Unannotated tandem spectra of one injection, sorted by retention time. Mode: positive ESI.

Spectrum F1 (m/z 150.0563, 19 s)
61.0101,11
74.0218,4
81.0069,13
82.0378,11
87.0251,4
93.0068,4
104.0499,4
108.0172,8
110.0327,100
133.0286,6
136.0119,73

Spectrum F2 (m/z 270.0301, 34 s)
84.0805,7
123.0422,5
123.0895,4
130.0832,5
135.0603,6
152.0204,100
153.0232,8
162.0938,5
163.0860,12
179.1488,5
199.1046,9
205.1323,4
223.1401,5
268.1056,5
270.0296,16

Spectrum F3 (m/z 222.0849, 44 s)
119.0331,5
134.0585,100
135.0620,11
137.0490,4
141.9780,5
160.0750,5
160.1117,5
161.0684,8
163.0389,5
220.0977,4
222.0852,12

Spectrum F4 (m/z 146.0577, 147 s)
77.0359,10
84.9604,5
90.9862,4
91.0522,22
101.0370,5
128.0470,100
129.0444,20
146.0555,17

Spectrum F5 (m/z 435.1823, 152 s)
110.0690,10
116.0681,3
120.0809,2
130.0830,3
138.0631,4
166.0595,21
210.0505,4
231.0830,3
233.1570,3
261.1333,3
287.1086,7
361.1463,30
362.1477,5
435.1825,100

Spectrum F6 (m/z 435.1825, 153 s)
86.0936,5
110.0680,13
116.0669,8
120.0778,8
166.0606,27
205.1443,5
261.1315,9
279.1346,9
287.1070,8
295.0961,5
305.1786,5
361.1461,28
390.2045,5
435.1827,100

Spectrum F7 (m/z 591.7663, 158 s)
136.0586,25
155.0730,6
164.0542,100
165.0568,12
408.1834,5
436.7042,4

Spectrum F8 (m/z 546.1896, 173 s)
124.0730,5
126.0898,5
138.0889,25
385.0849,13
390.0621,7
403.0948,100
404.0979,23
405.0934,5
407.0905,9
546.1942,6

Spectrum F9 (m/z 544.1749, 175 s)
84.0801,4
124.0724,7
138.0891,37
139.0907,4
308.0875,5
344.0552,8
372.0502,10
385.0848,9
386.0881,4
390.0634,15
403.0944,100
404.0964,16
405.0869,4
407.0892,11
477.2314,11

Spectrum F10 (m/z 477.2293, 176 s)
72.0801,2
84.0799,5
86.0957,3
116.0664,3
124.0369,3
164.0674,3
202.0777,3
254.1183,2
259.1494,2
265.1096,2
287.0879,2
357.1354,2
398.1632,2
435.2947,2
474.1545,2
475.2251,3
477.2287,100

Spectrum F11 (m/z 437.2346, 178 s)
84.0786,1
85.0260,1
86.0963,2
110.0712,2
116.0671,2
120.0812,2
124.0753,2
133.0591,1
136.0735,1
166.0848,1
178.0839,1
180.0999,1
242.1178,3
243.1230,5
253.1345,1
259.0923,1
298.1414,2
299.1430,1
316.1524,11
317.1565,3
435.1588,1
437.2345,100

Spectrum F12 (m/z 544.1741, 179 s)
124.0735,8
138.0900,37
139.0918,5
168.0648,6
308.0886,5
372.0507,5
385.0853,15
390.0622,14
403.0947,100
404.0964,20
405.0915,6
407.0886,14

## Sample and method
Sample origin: Homo sapiens
MS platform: maXis
Preparation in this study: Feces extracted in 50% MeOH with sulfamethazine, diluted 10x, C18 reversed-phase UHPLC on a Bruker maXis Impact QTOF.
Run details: material: feces; method: C18 RP-UHPLC, Bruker maXis Impact; clinical group: HIV infection with opioid and methamphetamine addiction; treatment: no buffer; extract: 50% methanol
Dataset: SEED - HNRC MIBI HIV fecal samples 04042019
